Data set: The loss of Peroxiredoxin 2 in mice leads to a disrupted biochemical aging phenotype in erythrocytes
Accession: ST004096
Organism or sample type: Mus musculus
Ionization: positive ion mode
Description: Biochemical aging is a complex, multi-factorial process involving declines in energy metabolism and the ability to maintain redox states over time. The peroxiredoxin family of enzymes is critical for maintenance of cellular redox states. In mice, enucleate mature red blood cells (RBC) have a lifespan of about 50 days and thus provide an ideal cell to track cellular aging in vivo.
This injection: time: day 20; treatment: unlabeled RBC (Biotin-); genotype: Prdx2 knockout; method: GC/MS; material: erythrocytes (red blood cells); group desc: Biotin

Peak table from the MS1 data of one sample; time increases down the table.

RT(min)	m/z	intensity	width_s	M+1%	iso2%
13.72	133.2	1.0e5	3	-	-
13.72	149.1	9.3e4	1	-	-
13.72	342.1	6.8e4	6	-	-
13.72	95.1	6.7e4	2	-	-
13.73	148.0	1.1e5	2	-	-
13.73	72.3	1.2e5	4	-	-
13.74	96.2	1.1e5	1	-	-
13.74	311.5	9.2e4	3	-	-
13.74	93.1	8.7e4	2	-	-
13.75	77.1	7.2e4	8	-	-
13.76	283.0	1.0e5	2	-	-
13.76	131.2	7.3e4	2	-	-
13.76	129.1	9.9e4	2	-	-
13.76	340.8	9.3e4	3	-	-
13.76	205.6	7.5e4	3	-	-
13.76	205.2	7.6e4	3	-	-
13.77	265.0	6.8e4	1	-	-
13.77	206.4	1.8e5	3	-	-
13.78	267.1	7.3e4	4	-	-
13.78	133.0	1.1e5	3	-	-
13.78	193.3	1.0e5	2	-	-
13.80	81.2	6.4e4	2	-	-
13.81	429.2	6.7e4	6	-	-
13.81	192.5	8.0e4	2	-	-
13.82	146.1	6.7e4	1	-	-
13.83	343.0	7.9e4	2	25	-
13.83	203.8	6.8e4	4	-	-
13.84	282.1	1.3e5	2	-	-
13.84	116.1	8.3e4	1	-	-
13.85	148.9	6.5e4	1	-	-
13.85	205.2	1.2e5	4	-	-
13.86	77.1	8.5e4	1	-	-
13.86	129.1	6.8e4	2	-	-
13.86	315.2	9.8e4	1	-	-
13.87	168.9	8.7e4	1	-	-
13.87	55.1	8.6e4	3	-	-
13.87	132.5	8.1e4	6	-	-
13.87	327.0	7.9e4	1	-	-
13.87	355.1	7.2e4	2	-	-
13.88	342.0	7.1e4	3	-	-
13.88	206.0	8.4e4	1	-	-
13.89	117.0	6.8e4	2	-	-
13.89	343.1	6.5e4	1	-	-
13.90	221.2	1.6e5	2	26	10
13.90	429.1	9.4e4	1	-	-
13.90	148.1	9.1e4	6	-	-
13.90	95.2	7.9e4	2	-	-
13.90	220.7	8.8e4	2	-	-
13.90	74.1	1.4e5	2	-	-
13.91	190.6	8.4e4	2	-	-
13.91	146.1	7.8e4	2	-	-
13.92	77.1	6.5e4	4	-	-
13.92	431.3	6.4e4	1	-	-
13.93	97.1	6.9e4	1	-	-
13.93	129.0	7.8e4	2	-	-
13.95	265.2	6.9e4	4	-	-
13.97	342.1	8.1e4	6	-	-
13.98	429.0	9.4e4	2	-	-
13.99	279.9	7.8e4	1	-	-
13.99	429.2	9.8e4	3	-	-
13.99	95.2	8.0e4	3	-	-
13.99	249.0	6.9e4	1	-	-
14.00	221.1	1.0e5	4	-	-
14.00	128.9	9.6e4	3	-	-
14.00	97.1	7.6e4	2	-	-
14.01	135.2	7.5e4	1	-	-
14.01	267.1	9.2e4	4	-	-
14.01	280.4	7.8e4	1	-	-
14.02	221.2	1.0e5	4	-	-
14.02	146.5	1.4e5	2	-	-
14.02	327.1	8.9e4	2	-	-
14.03	190.4	7.4e4	2	-	-
14.05	192.1	1.0e5	3	-	-
14.05	95.2	6.5e4	3	-	-
14.05	133.3	8.1e4	1	-	-
14.05	204.3	7.7e4	4	-	-
14.07	72.3	2.3e5	2	-	-
14.07	220.8	9.7e4	2	-	-
14.07	327.2	7.2e4	2	-	-
14.07	430.1	6.6e4	1	-	-
14.08	74.8	1.4e5	1	-	-
14.08	415.1	6.9e4	2	34	-
14.09	342.0	1.0e5	1	-	-
14.09	131.1	9.2e4	3	-	-
14.09	55.1	8.2e4	4	-	-
14.10	96.2	1.4e5	2	-	-
14.10	146.3	7.8e4	2	-	-
14.11	325.1	1.0e5	1	-	-
14.11	97.2	6.8e4	3	-	-
14.11	129.1	6.8e4	3	-	-
14.12	267.4	7.5e4	1	-	-
14.12	204.0	6.6e4	2	-	-
14.13	340.4	9.1e4	3	-	-
14.13	206.2	2.1e5	6	-	-
14.14	135.2	6.9e4	1	-	-
14.14	149.1	9.2e4	1	19	-
14.14	117.1	7.7e4	2	-	-
14.15	343.1	7.4e4	6	-	-
14.15	132.3	7.1e4	2	-	-
14.15	177.0	8.2e4	2	-	-
14.15	267.0	1.0e5	1	-	-
14.15	95.8	6.7e4	2	-	-
14.15	191.9	6.6e4	2	-	-
14.16	280.4	8.5e4	3	-	-
14.17	93.2	7.4e4	3	-	-
14.17	72.5	1.7e5	1	-	-
14.18	205.3	8.6e4	7	-	-
14.19	221.2	1.7e5	2	-	-
14.19	355.2	1.2e5	2	-	-
14.20	190.4	7.8e4	2	-	-
14.20	54.8	7.1e4	2	-	-
14.21	97.1	1.0e5	1	-	-
14.21	204.4	9.8e4	2	-	-
14.22	148.1	8.7e4	8	-	-
14.23	205.4	1.3e5	3	-	-
14.23	146.5	9.1e4	3	-	-
14.23	192.2	8.6e4	1	-	-
14.24	414.8	6.7e4	2	-	-
14.24	135.1	6.5e4	1	-	-
14.24	206.4	3.2e5	2	-	-
14.26	191.1	1.7e5	7	-	-
14.26	340.6	9.8e4	1	-	-
14.26	341.8	1.2e5	6	-	-
14.26	146.4	1.2e5	2	-	-
14.26	265.2	8.3e4	2	-	-
14.27	132.2	7.3e4	2	-	-
14.27	190.0	6.6e4	2	-	-
14.27	72.3	2.4e5	2	-	-
14.29	205.9	1.5e5	3	-	-
14.29	95.0	6.8e4	1	-	-
14.29	249.0	1.0e5	1	-	-
14.29	280.6	1.4e5	3	-	-
14.30	59.1	7.1e4	2	-	-
14.30	76.7	6.6e4	1	-	-
14.30	204.3	9.1e4	3	-	-
14.30	135.2	8.9e4	2	-	-
14.31	342.2	1.2e5	3	-	-
14.31	97.2	6.4e4	1	-	-
14.32	117.1	9.3e4	5	-	-
14.32	131.1	8.0e4	5	-	-
14.32	429.0	1.3e5	4	-	-
14.32	146.2	9.0e4	6	-	-
14.32	355.9	6.7e4	2	-	-
14.33	128.7	8.7e4	3	-	-
14.33	311.0	7.0e4	1	11	-
14.34	343.1	7.8e4	2	-	-
14.34	87.2	6.4e4	3	-	-
14.35	71.6	7.0e4	2	-	-
14.35	430.2	6.7e4	2	-	-
14.35	267.1	1.4e5	6	-	-
14.35	356.3	8.3e4	2	-	-
14.35	278.2	7.1e4	1	-	-
14.36	339.8	6.6e4	1	-	-
14.36	280.3	1.1e5	3	-	-
14.36	295.2	6.5e4	1	-	-
14.37	95.2	8.0e4	2	-	-
14.37	201.2	6.9e4	2	25	-
14.37	265.2	8.3e4	2	-	-
14.38	95.9	1.4e5	2	-	-
14.38	249.1	1.2e5	2	-	-
14.39	190.5	1.4e5	2	-	-
14.39	299.2	2.2e5	2	23	-
14.39	279.3	7.7e4	2	-	-
14.39	315.1	2.6e5	1	30	7
14.39	169.0	2.4e5	1	-	-
14.39	230.2	1.6e5	2	23	20
14.39	258.3	1.2e5	2	-	-
14.39	132.3	8.6e4	1	-	-
14.39	177.1	8.2e4	2	-	-
14.39	170.2	6.6e4	1	-	-
14.40	340.2	8.1e4	3	-	-
14.40	194.0	6.7e4	2	-	-
14.40	192.1	1.4e5	5	-	-
14.40	149.1	7.8e4	3	-	-
14.40	71.2	6.9e4	2	-	-
14.41	129.2	8.7e4	1	-	-
14.41	339.2	6.9e4	6	-	-
14.42	219.2	7.2e4	2	-	-
14.42	211.2	6.4e4	1	-	-
14.42	206.2	3.0e5	4	-	-
14.42	145.3	7.1e4	3	-	-
14.42	354.8	8.5e4	2	-	-
14.42	134.0	7.0e4	2	-	-
14.43	265.1	1.1e5	4	-	-
14.44	326.1	7.4e4	1	-	-
14.44	356.3	8.4e4	1	-	-
14.44	210.2	6.6e4	3	-	-
14.45	204.5	9.8e4	2	-	-
14.45	103.0	6.8e4	1	-	-
14.45	430.1	7.9e4	2	-	-
14.45	266.0	7.7e4	2	-	-
14.45	163.1	7.4e4	2	-	-
14.45	357.1	7.1e4	1	-	-
14.46	399.0	6.9e4	3	-	-
14.46	146.6	1.9e5	1	-	-
14.46	327.8	9.1e4	1	-	-
14.46	117.1	7.8e4	3	-	-
14.46	339.9	7.7e4	4	-	-
14.47	195.1	8.3e4	2	-	-
14.47	119.1	7.7e4	2	-	-
